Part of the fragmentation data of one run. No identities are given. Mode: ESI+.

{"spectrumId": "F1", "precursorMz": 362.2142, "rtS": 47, "mz": [157.082, 169.093, 175.003, 188.090, 210.000, 218.079, 222.029, 228.123, 243.003, 254.107], "intensity": [44.8, 28.0, 24.3, 25.5, 24.3, 24.3, 25.1, 100.0, 42.7, 26.4]}

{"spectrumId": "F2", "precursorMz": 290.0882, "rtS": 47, "mz": [86.103, 114.020, 180.108, 199.090, 225.105, 227.069, 244.084, 256.011, 262.099, 290.090], "intensity": [46.3, 42.3, 46.3, 43.6, 45.6, 45.6, 71.1, 55.0, 68.5, 100.0]}

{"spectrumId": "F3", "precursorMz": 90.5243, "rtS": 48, "mz": [77.013, 79.001, 79.017, 79.044, 82.879, 88.004, 88.025], "intensity": [28.6, 17.3, 100.0, 12.5, 12.9, 16.1, 33.1]}

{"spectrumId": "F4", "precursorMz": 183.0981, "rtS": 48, "mz": [97.970, 102.956, 141.959, 143.061, 152.065, 159.968, 160.071, 161.069, 177.981, 183.099], "intensity": [23.4, 19.0, 24.5, 20.1, 60.6, 45.2, 20.9, 21.2, 17.9, 100.0]}

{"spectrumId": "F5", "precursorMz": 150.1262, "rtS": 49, "mz": [93.069, 103.050, 113.120, 128.015, 131.002, 132.002, 132.017, 132.073, 135.104, 150.127], "intensity": [2.4, 1.9, 1.9, 2.3, 1.8, 10.0, 4.4, 1.7, 4.6, 100.0]}

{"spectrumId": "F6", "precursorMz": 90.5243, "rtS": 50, "mz": [78.999, 79.018, 82.017, 88.022], "intensity": [41.6, 100.0, 46.0, 73.7]}

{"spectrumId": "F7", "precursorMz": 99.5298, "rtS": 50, "mz": [88.020, 88.998, 96.020, 97.029], "intensity": [100.0, 44.1, 7.9, 56.7]}

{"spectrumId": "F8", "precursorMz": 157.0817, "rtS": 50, "mz": [85.068, 97.029, 109.097, 111.071, 112.082, 113.962, 131.036, 133.973, 142.032, 157.082], "intensity": [15.3, 14.6, 15.0, 13.9, 18.3, 12.2, 13.1, 12.7, 14.6, 100.0]}

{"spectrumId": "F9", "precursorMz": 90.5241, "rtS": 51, "mz": [79.017, 80.022, 88.023], "intensity": [26.9, 31.1, 100.0]}

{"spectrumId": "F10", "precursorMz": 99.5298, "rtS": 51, "mz": [79.001, 79.017, 81.077, 88.002, 88.021, 97.025], "intensity": [52.3, 58.9, 50.5, 35.5, 57.0, 100.0]}

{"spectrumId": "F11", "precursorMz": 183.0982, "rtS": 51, "mz": [97.070, 97.971, 141.068, 141.956, 143.956, 152.063, 154.838, 159.968, 165.050, 183.099], "intensity": [8.3, 10.2, 8.3, 9.6, 11.8, 21.6, 8.4, 11.4, 11.4, 100.0]}

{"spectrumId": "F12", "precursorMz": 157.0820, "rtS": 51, "mz": [86.101, 95.085, 106.993, 110.070, 112.085, 121.039, 136.022, 136.061, 137.017, 157.083], "intensity": [12.4, 10.7, 9.3, 13.1, 17.9, 9.5, 13.7, 12.6, 9.9, 100.0]}

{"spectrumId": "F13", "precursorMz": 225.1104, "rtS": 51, "mz": [115.027, 124.002, 141.061, 143.958, 160.027, 165.054, 170.120, 183.087, 206.135, 225.110], "intensity": [9.5, 9.0, 9.9, 9.9, 12.4, 9.5, 12.0, 9.3, 11.5, 100.0]}

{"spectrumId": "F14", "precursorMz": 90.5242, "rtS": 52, "mz": [79.015, 79.519, 81.521, 83.360, 88.023, 88.135, 90.527], "intensity": [100.0, 42.1, 81.2, 14.5, 76.7, 15.1, 39.0]}

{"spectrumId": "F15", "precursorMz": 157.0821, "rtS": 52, "mz": [95.061, 101.002, 110.005, 110.070, 124.035, 124.064, 125.042, 138.030, 141.046, 157.083], "intensity": [10.1, 13.7, 10.1, 12.3, 12.5, 14.3, 12.5, 12.5, 16.1, 100.0]}

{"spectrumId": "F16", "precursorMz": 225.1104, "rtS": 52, "mz": [113.966, 117.976, 139.975, 142.014, 151.019, 159.163, 170.119, 173.057, 189.133, 225.112], "intensity": [9.6, 11.2, 8.0, 12.8, 8.1, 7.6, 7.8, 8.0, 8.2, 100.0]}

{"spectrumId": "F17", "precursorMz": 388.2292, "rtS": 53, "mz": [95.083, 183.103, 197.081, 199.006, 228.120, 229.127, 230.147, 235.086, 255.027, 386.172], "intensity": [7.6, 11.2, 7.5, 7.1, 100.0, 22.1, 6.9, 7.2, 8.1, 6.9]}

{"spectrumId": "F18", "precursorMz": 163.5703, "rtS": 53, "mz": [117.051, 120.078, 125.940, 141.028, 143.060, 144.186, 151.067, 152.065, 153.063, 161.069], "intensity": [28.3, 23.8, 26.7, 30.4, 25.4, 30.0, 27.5, 100.0, 25.0, 40.0]}

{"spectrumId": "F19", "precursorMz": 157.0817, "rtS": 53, "mz": [97.988, 114.978, 120.071, 136.068, 141.087, 145.057, 146.044, 147.025, 154.062, 157.084], "intensity": [8.1, 11.2, 9.9, 9.1, 13.3, 9.1, 10.6, 9.3, 10.0, 100.0]}

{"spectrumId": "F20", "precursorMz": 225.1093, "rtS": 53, "mz": [161.964, 174.080, 180.084, 191.027, 192.999, 196.075, 199.967, 203.080, 214.069, 225.113], "intensity": [27.3, 16.1, 20.8, 16.7, 17.5, 17.5, 17.5, 16.4, 18.8, 100.0]}

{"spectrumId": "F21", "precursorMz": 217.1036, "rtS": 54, "mz": [84.963, 128.958, 153.026, 169.100, 173.075, 174.957, 175.118, 182.111, 207.119, 217.104], "intensity": [15.5, 13.4, 12.5, 14.9, 25.3, 15.1, 16.3, 16.1, 14.2, 100.0]}

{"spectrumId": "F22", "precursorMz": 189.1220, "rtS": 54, "mz": [95.050, 117.051, 123.080, 125.986, 132.101, 143.125, 144.081, 146.059, 170.057, 171.114], "intensity": [42.3, 34.7, 38.2, 34.7, 95.9, 65.9, 39.4, 100.0, 45.3, 34.7]}

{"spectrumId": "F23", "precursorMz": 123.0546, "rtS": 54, "mz": [79.018, 88.019, 89.045, 95.046, 97.025, 104.006, 111.020, 111.043, 113.962, 123.055], "intensity": [24.6, 14.4, 10.8, 11.3, 13.9, 10.4, 13.7, 27.0, 10.0, 100.0]}

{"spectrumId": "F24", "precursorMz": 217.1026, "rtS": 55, "mz": [125.985, 126.099, 128.989, 130.998, 137.022, 141.065, 180.062, 181.993, 190.093, 199.135], "intensity": [100.0, 76.4, 81.8, 60.2, 60.2, 69.9, 63.4, 82.8, 67.8, 63.4]}

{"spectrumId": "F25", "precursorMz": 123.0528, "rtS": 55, "mz": [79.017, 82.026, 86.093, 88.022, 91.024, 97.028, 100.029, 102.037, 104.010, 123.054], "intensity": [10.2, 13.0, 12.8, 13.2, 10.5, 9.1, 11.2, 9.8, 10.7, 100.0]}

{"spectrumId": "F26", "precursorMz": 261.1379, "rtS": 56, "mz": [116.032, 129.064, 132.099, 141.965, 166.969, 189.114, 198.131, 233.061, 242.150, 243.136], "intensity": [58.0, 59.7, 65.5, 46.2, 47.9, 47.0, 86.6, 47.0, 47.0, 100.0]}

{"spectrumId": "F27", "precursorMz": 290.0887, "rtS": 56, "mz": [87.043, 139.003, 142.012, 160.038, 161.069, 212.052, 214.074, 244.084, 262.096, 290.087], "intensity": [25.5, 28.6, 32.9, 32.9, 25.5, 25.9, 55.3, 37.6, 45.5, 100.0]}

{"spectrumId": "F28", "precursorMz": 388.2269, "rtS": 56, "mz": [143.108, 183.099, 216.187, 228.121, 229.121, 230.119, 260.054, 284.115, 314.039, 326.088], "intensity": [5.6, 14.9, 7.8, 100.0, 13.6, 5.5, 6.2, 5.0, 5.0, 5.4]}

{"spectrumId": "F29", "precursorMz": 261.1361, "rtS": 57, "mz": [86.095, 132.097, 170.112, 188.125, 198.105, 207.062, 214.042, 217.042, 228.141, 243.131], "intensity": [100.0, 59.4, 63.4, 63.4, 60.4, 60.4, 63.4, 63.4, 68.3, 90.1]}

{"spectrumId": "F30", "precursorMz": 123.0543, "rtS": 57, "mz": [79.021, 81.994, 82.021, 88.025, 91.024, 96.988, 99.017, 102.030, 111.036, 123.053], "intensity": [21.5, 12.8, 34.4, 14.5, 14.3, 14.0, 14.8, 15.5, 15.5, 100.0]}

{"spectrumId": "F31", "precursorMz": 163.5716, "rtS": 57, "mz": [97.992, 105.034, 123.050, 129.059, 132.052, 135.072, 150.068, 152.064, 152.107, 161.068], "intensity": [11.8, 11.8, 10.7, 10.8, 10.4, 9.9, 11.8, 100.0, 14.1, 37.5]}

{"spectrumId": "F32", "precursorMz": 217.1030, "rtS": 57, "mz": [157.085, 161.881, 173.060, 181.073, 198.059, 199.086, 206.134, 208.120, 210.071, 217.104], "intensity": [19.2, 9.8, 10.6, 11.3, 11.9, 10.9, 10.3, 12.1, 10.1, 100.0]}

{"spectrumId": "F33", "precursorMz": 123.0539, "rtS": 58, "mz": [82.022, 83.057, 88.024, 91.027, 93.008, 97.031, 102.051, 111.037, 113.040, 123.055], "intensity": [14.0, 8.9, 39.0, 21.8, 13.5, 9.5, 6.3, 20.9, 12.9, 100.0]}

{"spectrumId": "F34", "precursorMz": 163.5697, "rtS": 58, "mz": [80.018, 81.016, 100.952, 121.053, 132.052, 139.017, 141.056, 142.965, 152.064, 161.068], "intensity": [26.9, 28.6, 29.0, 30.2, 29.4, 28.6, 27.7, 29.4, 100.0, 76.5]}

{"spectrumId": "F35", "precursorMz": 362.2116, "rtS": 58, "mz": [157.041, 157.082, 167.070, 173.998, 195.128, 208.097, 225.103, 227.120, 228.120, 298.149], "intensity": [35.2, 80.3, 37.8, 35.2, 40.4, 28.0, 32.6, 29.5, 100.0, 32.1]}

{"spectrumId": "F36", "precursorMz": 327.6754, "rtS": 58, "mz": [117.059, 143.108, 169.044, 188.124, 225.112, 226.118, 227.112, 262.100, 264.037, 327.674], "intensity": [14.1, 12.8, 14.1, 13.2, 100.0, 23.8, 15.0, 12.6, 12.6, 22.9]}

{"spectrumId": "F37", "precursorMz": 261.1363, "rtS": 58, "mz": [83.974, 100.992, 143.112, 150.030, 167.997, 197.128, 215.129, 238.950, 243.135, 244.131], "intensity": [68.7, 79.2, 69.8, 53.1, 66.7, 100.0, 63.6, 66.7, 54.2, 54.2]}

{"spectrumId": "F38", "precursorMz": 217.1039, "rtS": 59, "mz": [126.041, 131.974, 136.073, 158.087, 173.081, 174.988, 186.083, 188.125, 193.005, 217.105], "intensity": [10.3, 11.2, 9.2, 8.4, 10.8, 8.6, 8.3, 18.0, 9.9, 100.0]}

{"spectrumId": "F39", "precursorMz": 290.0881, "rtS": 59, "mz": [142.014, 161.026, 180.070, 210.040, 225.110, 233.152, 262.095, 268.163, 280.114, 290.091], "intensity": [78.4, 32.7, 30.7, 34.2, 100.0, 30.2, 51.3, 30.2, 36.7, 93.5]}

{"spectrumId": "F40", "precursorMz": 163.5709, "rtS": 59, "mz": [109.101, 119.982, 131.023, 134.984, 136.073, 137.036, 142.039, 150.062, 152.064, 161.069], "intensity": [19.3, 19.8, 20.3, 17.9, 16.8, 17.9, 18.7, 30.0, 100.0, 49.7]}

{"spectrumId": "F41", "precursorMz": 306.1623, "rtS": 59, "mz": [200.038, 225.110, 228.115, 229.119, 240.080, 260.050, 264.137, 270.145, 277.124, 288.169], "intensity": [25.6, 100.0, 38.9, 43.6, 26.5, 26.9, 28.2, 34.2, 27.8, 27.8]}

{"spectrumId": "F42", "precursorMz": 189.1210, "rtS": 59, "mz": [113.065, 125.984, 132.103, 142.022, 143.112, 146.060, 169.077, 171.097, 172.100, 189.123], "intensity": [44.5, 47.1, 51.6, 40.0, 60.6, 100.0, 40.0, 74.2, 40.6, 43.2]}

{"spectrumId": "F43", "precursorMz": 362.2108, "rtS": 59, "mz": [106.048, 157.084, 181.084, 206.135, 217.098, 228.121, 229.125, 235.107, 236.030, 354.022], "intensity": [17.2, 16.2, 17.7, 14.6, 16.2, 100.0, 25.2, 14.4, 16.2, 16.7]}

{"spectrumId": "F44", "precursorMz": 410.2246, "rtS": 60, "mz": [172.059, 184.096, 188.127, 192.019, 206.137, 207.147, 228.120, 277.181, 351.350, 352.186], "intensity": [15.1, 15.1, 30.0, 17.6, 100.0, 15.4, 23.4, 20.9, 17.0, 15.1]}

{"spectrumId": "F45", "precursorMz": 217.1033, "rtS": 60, "mz": [90.058, 97.990, 120.838, 143.106, 158.087, 171.034, 176.954, 187.078, 190.115, 217.103], "intensity": [10.2, 9.1, 8.3, 8.3, 8.7, 8.7, 9.1, 10.2, 9.9, 100.0]}

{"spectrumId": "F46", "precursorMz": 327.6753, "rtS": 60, "mz": [139.120, 183.104, 188.130, 214.071, 225.112, 234.113, 280.111, 281.969, 293.047, 327.677], "intensity": [10.2, 13.9, 11.8, 10.8, 100.0, 10.8, 9.6, 9.9, 10.5, 15.6]}

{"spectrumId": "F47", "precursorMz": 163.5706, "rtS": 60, "mz": [101.964, 114.041, 123.007, 131.004, 131.045, 138.054, 139.987, 152.016, 152.064, 161.072], "intensity": [22.5, 28.5, 23.3, 26.1, 23.3, 32.0, 23.3, 22.5, 100.0, 54.5]}

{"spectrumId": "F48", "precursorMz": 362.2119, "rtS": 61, "mz": [157.085, 158.087, 180.027, 199.093, 203.146, 223.116, 228.118, 233.088, 256.103, 259.109], "intensity": [18.5, 15.5, 18.2, 14.9, 15.5, 17.4, 100.0, 14.9, 15.5, 22.6]}

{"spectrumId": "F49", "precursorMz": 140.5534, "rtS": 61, "mz": [82.028, 97.063, 100.038, 114.956, 122.064, 123.100, 124.014, 127.049, 129.032, 139.049], "intensity": [48.8, 52.7, 50.4, 54.3, 49.6, 48.0, 55.9, 100.0, 58.3, 51.2]}

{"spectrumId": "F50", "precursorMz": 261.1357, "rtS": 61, "mz": [124.980, 132.103, 156.926, 167.106, 181.081, 188.095, 221.125, 239.131, 243.130, 244.078], "intensity": [63.1, 63.1, 76.8, 62.1, 71.6, 66.3, 62.1, 100.0, 93.7, 64.2]}

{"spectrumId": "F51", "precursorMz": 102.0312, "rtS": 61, "mz": [79.015, 83.051, 84.959, 88.021, 91.027, 97.026, 100.029, 100.054], "intensity": [100.0, 4.9, 25.6, 24.6, 15.9, 52.7, 13.9, 2.9]}

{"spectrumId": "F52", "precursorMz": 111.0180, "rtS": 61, "mz": [79.018, 88.019, 91.011, 97.028, 99.010, 99.051, 100.010, 102.065, 109.019, 111.015], "intensity": [100.0, 19.5, 23.3, 58.6, 26.7, 9.5, 28.6, 7.6, 30.5, 34.3]}

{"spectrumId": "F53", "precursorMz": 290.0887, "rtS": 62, "mz": [142.017, 157.083, 199.087, 207.042, 218.067, 225.109, 225.273, 244.083, 262.097, 290.090], "intensity": [31.9, 29.9, 18.2, 18.2, 19.4, 40.5, 17.7, 23.9, 28.2, 100.0]}

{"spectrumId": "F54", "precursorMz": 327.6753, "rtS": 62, "mz": [168.073, 183.098, 188.125, 225.112, 225.208, 226.112, 227.107, 228.114, 297.998, 327.671], "intensity": [13.5, 20.0, 13.5, 100.0, 14.3, 19.2, 14.1, 15.3, 13.7, 15.7]}

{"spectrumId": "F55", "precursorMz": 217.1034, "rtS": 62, "mz": [132.050, 133.946, 142.096, 147.035, 156.072, 181.982, 183.093, 195.089, 210.097, 217.104], "intensity": [11.1, 13.0, 10.5, 11.1, 11.6, 12.8, 11.2, 11.2, 12.3, 100.0]}

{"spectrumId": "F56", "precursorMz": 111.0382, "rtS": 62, "mz": [79.017, 83.052, 88.022, 97.028, 98.012, 99.016, 100.011, 100.036, 101.998, 106.040], "intensity": [54.9, 66.4, 100.0, 66.4, 52.2, 65.5, 50.4, 61.1, 47.8, 55.8]}

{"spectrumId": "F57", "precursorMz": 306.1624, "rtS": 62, "mz": [113.065, 142.022, 175.070, 203.998, 225.109, 226.119, 228.119, 232.077, 259.035, 262.105], "intensity": [29.2, 25.3, 40.1, 24.1, 100.0, 30.3, 45.1, 27.2, 24.9, 30.3]}

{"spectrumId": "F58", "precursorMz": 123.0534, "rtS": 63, "mz": [82.016, 84.963, 88.023, 91.024, 95.087, 100.028, 106.007, 113.059, 115.006, 123.055], "intensity": [15.5, 16.1, 15.0, 29.9, 16.9, 18.6, 15.5, 13.6, 16.4, 100.0]}

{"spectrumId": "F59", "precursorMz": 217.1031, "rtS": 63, "mz": [102.079, 151.031, 165.005, 188.125, 192.999, 195.058, 197.012, 199.104, 206.143, 217.103], "intensity": [9.8, 10.1, 10.5, 10.9, 10.7, 12.4, 10.5, 10.9, 14.6, 100.0]}

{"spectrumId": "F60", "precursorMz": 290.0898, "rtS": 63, "mz": [114.019, 158.015, 160.025, 179.069, 214.042, 214.075, 225.111, 262.097, 275.102, 290.089], "intensity": [29.2, 28.0, 28.4, 28.0, 35.8, 45.4, 66.8, 59.8, 30.1, 100.0]}

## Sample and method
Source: Homo sapiens
Mass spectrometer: maXis
Study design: Molecular traces left on hands and phones were sampled from volunteers, repeated 4 months after a first collection. The study asks how stable personal skin and lifestyle chemistry is on hands and phones over time.
Method: maXis Impact, ESI positive
Material: hand skin swab
Time: 4 months after first collection (Time2)
Extract: ethanol-water (1:1)
Study: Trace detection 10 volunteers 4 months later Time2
